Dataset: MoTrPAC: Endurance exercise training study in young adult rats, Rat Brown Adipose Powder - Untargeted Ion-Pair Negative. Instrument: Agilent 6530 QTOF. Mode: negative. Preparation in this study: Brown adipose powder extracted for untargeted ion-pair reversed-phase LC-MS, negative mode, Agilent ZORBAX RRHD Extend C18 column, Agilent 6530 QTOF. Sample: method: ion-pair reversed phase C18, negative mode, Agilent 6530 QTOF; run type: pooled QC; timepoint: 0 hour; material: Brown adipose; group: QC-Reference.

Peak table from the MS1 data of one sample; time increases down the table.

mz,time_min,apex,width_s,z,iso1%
374.924,2.69,2.3e3,16,-,-
472.865,2.69,2.1e3,17,-,-
438.973,2.71,2.0e3,23,-,-
432.954,2.72,2.2e3,23,-,-
390.961,2.72,1.8e3,6,-,-
450.922,2.74,2.8e3,19,-,-
562.978,2.74,2.2e3,7,-,-
338.999,2.74,2.0e3,19,-,-
982.003,2.81,1.9e3,17,-,-
514.958,2.87,1.9e3,32,-,-
327.005,2.96,2.9e3,12,-,-
307.019,2.96,1.7e3,10,-,-
369.053,2.97,2.4e3,11,-,-
387.026,2.97,2.4e3,15,-,-
287.050,2.99,3.6e3,10,-,-
409.007,2.99,2.3e3,12,-,-
305.023,3.01,6.4e3,9,1,14
211.064,3.02,2.4e3,10,-,-
452.918,3.11,2.0e3,10,-,-
358.947,3.14,2.0e3,12,-,-
452.914,3.17,2.3e3,10,-,-
276.942,3.17,2.1e3,11,-,-
610.899,3.17,1.8e3,6,-,-
368.923,3.19,3.2e3,49,-,-
234.865,3.19,2.7e3,38,-,-
618.921,3.19,1.9e3,18,-,-
458.922,3.19,1.8e3,13,-,-
376.921,3.21,1.8e3,38,-,-
558.957,3.22,2.6e3,11,-,-
218.007,3.22,2.3e3,20,-,-
592.939,3.22,2.1e3,34,-,-
100.933,3.22,1.9e3,39,-,-
554.874,3.22,1.9e3,33,-,-
528.906,3.22,1.8e3,31,-,-
358.964,3.24,2.2e3,31,-,-
610.910,3.24,1.8e3,39,-,-
498.983,3.26,5.1e3,36,-,-
598.956,3.26,3.5e3,39,-,-
232.976,3.26,3.3e3,35,-,-
440.968,3.26,2.8e3,40,-,-
223.020,3.26,2.7e3,25,-,-
518.951,3.26,2.4e3,38,-,-
296.096,3.26,2.4e3,11,-,-
374.920,3.26,2.2e3,6,-,-
472.865,3.26,2.2e3,28,-,-
517.961,3.26,2.0e3,18,-,-
435.965,3.27,3.4e3,36,-,-
562.985,3.27,2.3e3,19,-,-
452.920,3.27,1.9e3,13,-,-
416.936,3.27,1.9e3,19,-,-
529.924,3.29,3.6e3,37,-,-
532.924,3.29,2.8e3,38,-,-
370.921,3.29,2.3e3,67,-,-
220.995,3.29,1.8e3,18,-,-
270.942,3.31,2.3e3,40,-,-
578.924,3.31,2.1e3,4,-,-
536.913,3.31,2.0e3,34,-,-
478.878,3.31,1.8e3,35,-,-
687.909,3.32,2.1e3,33,-,-
572.835,3.32,1.9e3,6,-,-
378.905,3.32,1.8e3,25,-,-
422.998,3.34,5.8e3,36,-,-
352.947,3.34,2.7e3,36,-,-
531.917,3.34,2.1e3,34,-,-
490.836,3.34,1.7e3,10,-,-
340.994,3.36,5.1e3,37,-,-
334.977,3.36,3.5e3,30,-,-
374.926,3.36,2.2e3,23,-,-
514.952,3.36,2.0e3,13,-,-
616.928,3.37,2.6e3,34,-,-
390.860,3.37,2.4e3,34,-,-
534.921,3.39,2.9e3,21,-,-
202.988,3.39,2.5e3,27,-,-
550.887,3.39,2.4e3,39,-,-
692.917,3.39,2.2e3,23,-,-
656.950,3.39,2.0e3,30,-,-
662.988,3.39,1.9e3,35,-,-
390.965,3.39,1.8e3,26,-,-
232.870,3.41,5.7e3,31,-,-
492.944,3.41,2.8e3,41,-,-
394.963,3.41,2.7e3,23,-,-
658.938,3.41,2.1e3,32,-,-
416.980,3.42,4.1e3,36,-,-
510.936,3.42,3.2e3,36,-,-
396.876,3.42,2.4e3,38,-,-
572.836,3.42,2.2e3,9,-,-
450.924,3.44,2.3e3,32,-,-
314.873,3.46,2.8e3,34,-,-
490.829,3.46,2.0e3,8,-,-
353.962,3.46,2.0e3,33,-,-
560.934,3.46,1.8e3,9,-,-
347.946,3.47,3.3e3,39,-,-
694.913,3.47,1.8e3,10,-,-
434.951,3.49,4.7e3,38,-,-
267.936,3.49,4.1e3,35,-,-
558.962,3.49,2.8e3,25,-,-
600.948,3.49,2.0e3,12,-,-
680.960,3.49,1.9e3,39,-,-
505.000,3.51,3.6e3,39,-,-
494.935,3.51,2.2e3,18,-,-
611.923,3.51,2.1e3,37,-,-
412.934,3.52,2.7e3,38,-,-
517.961,3.52,2.2e3,11,-,-
605.910,3.52,1.9e3,39,-,-
189.957,3.54,3.6e3,35,-,-
429.949,3.54,3.3e3,36,-,-
235.978,3.54,2.2e3,12,-,-
634.884,3.54,1.9e3,9,-,-
365.920,3.59,4.5e3,34,1,31
580.985,3.59,3.0e3,34,-,-
176.988,3.59,2.6e3,18,-,-
455.994,3.59,1.9e3,33,-,-
431.942,3.59,1.8e3,33,-,-
482.981,3.61,4.2e3,30,-,-
406.992,3.61,3.1e3,8,-,-
431.079,3.61,2.9e3,7,-,-
415.980,3.61,2.1e3,19,-,-
425.063,3.62,6.7e3,8,1,19
443.036,3.62,5.7e3,8,-,-
465.017,3.62,4.2e3,8,-,-
507.066,3.62,4.1e3,7,-,-
118.926,3.62,3.4e3,27,-,-
445.031,3.62,3.3e3,6,-,-
511.951,3.62,3.2e3,35,-,-
547.019,3.62,2.3e3,4,-,-
500.951,3.62,2.2e3,9,-,-
674.943,3.62,2.0e3,38,1,52
589.069,3.62,2.0e3,7,-,-
502.947,3.62,1.8e3,5,-,-
289.883,3.62,1.7e3,25,-,-
564.982,3.62,1.7e3,10,-,-
516.955,3.64,5.6e3,39,-,-
535.154,3.64,5.2e3,7,1,33
447.921,3.64,3.4e3,37,-,-
522.968,3.64,2.6e3,40,-,-
440.028,3.64,2.6e3,9,-,-
525.037,3.64,2.2e3,8,-,-
367.915,3.64,2.0e3,37,-,-
591.074,3.64,1.9e3,6,-,-
557.137,3.64,1.9e3,8,-,-
573.966,3.64,1.8e3,41,-,-
207.967,3.64,1.8e3,27,-,-
1062.017,3.66,6.6e3,3,-,-
957.969,3.66,6.4e3,4,-,-
1157.974,3.66,4.0e3,3,-,-
117.929,3.66,4.0e3,12,-,-
383.013,3.66,3.3e3,8,-,-
201.958,3.66,3.0e3,4,-,-
251.975,3.66,2.9e3,13,-,-
1023.975,3.66,1.9e3,5,-,-
385.010,3.67,3.2e3,8,-,-
467.037,3.69,1.9e3,11,-,-
343.991,3.71,2.2e3,12,-,-
320.098,3.72,4.2e3,7,-,-
500.081,3.72,3.2e3,8,-,-
723.029,3.72,2.0e3,6,-,-
722.027,3.72,1.9e3,7,-,-
183.971,3.74,7.3e3,5,-,-
337.063,3.74,5.5e3,7,-,-
347.017,3.74,3.7e3,7,-,-
537.027,3.74,3.0e3,7,-,-
540.034,3.74,2.5e3,7,1,44
725.034,3.74,2.2e3,6,1,38
227.961,3.74,2.1e3,5,-,-
478.099,3.74,2.0e3,5,-,-
534.018,3.74,2.0e3,7,-,-
346.010,3.76,7.5e3,7,-,-
515.045,3.76,4.8e3,7,1,51
168.028,3.76,4.0e3,10,-,-
215.961,3.76,3.1e3,6,-,-
102.056,3.76,3.0e3,8,-,-
201.981,3.76,2.5e3,5,-,-
700.043,3.76,2.4e3,7,1,44
128.036,3.76,2.1e3,9,-,-
353.028,3.77,6.8e3,9,1,34
414.126,3.77,5.8e3,10,1,24
371.000,3.77,3.9e3,8,1,25
522.062,3.77,3.2e3,8,1,33
258.980,3.77,2.4e3,7,-,-
538.029,3.77,2.2e3,7,-,-
103.921,3.77,1.9e3,9,-,-
261.987,3.79,3.0e3,10,-,-
359.045,3.79,2.8e3,8,-,-
214.989,3.79,2.1e3,8,-,-
368.000,3.79,2.0e3,16,-,-
436.108,3.81,4.7e3,13,-,-
244.014,3.81,3.2e3,11,-,-
419.976,3.81,2.1e3,6,-,-
366.999,3.82,3.7e3,18,-,-
117.929,3.82,3.5e3,21,-,-
114.934,3.82,2.6e3,15,-,-
326.018,3.82,2.6e3,7,-,-
535.154,3.84,4.6e3,7,-,-
425.993,3.84,2.4e3,8,-,-
408.019,3.84,1.9e3,7,-,-
443.036,3.86,5.6e3,7,1,23
349.077,3.86,5.3e3,7,-,-
134.895,3.86,3.8e3,11,-,-
132.924,3.86,3.7e3,49,-,-
440.027,3.86,3.0e3,8,1,44
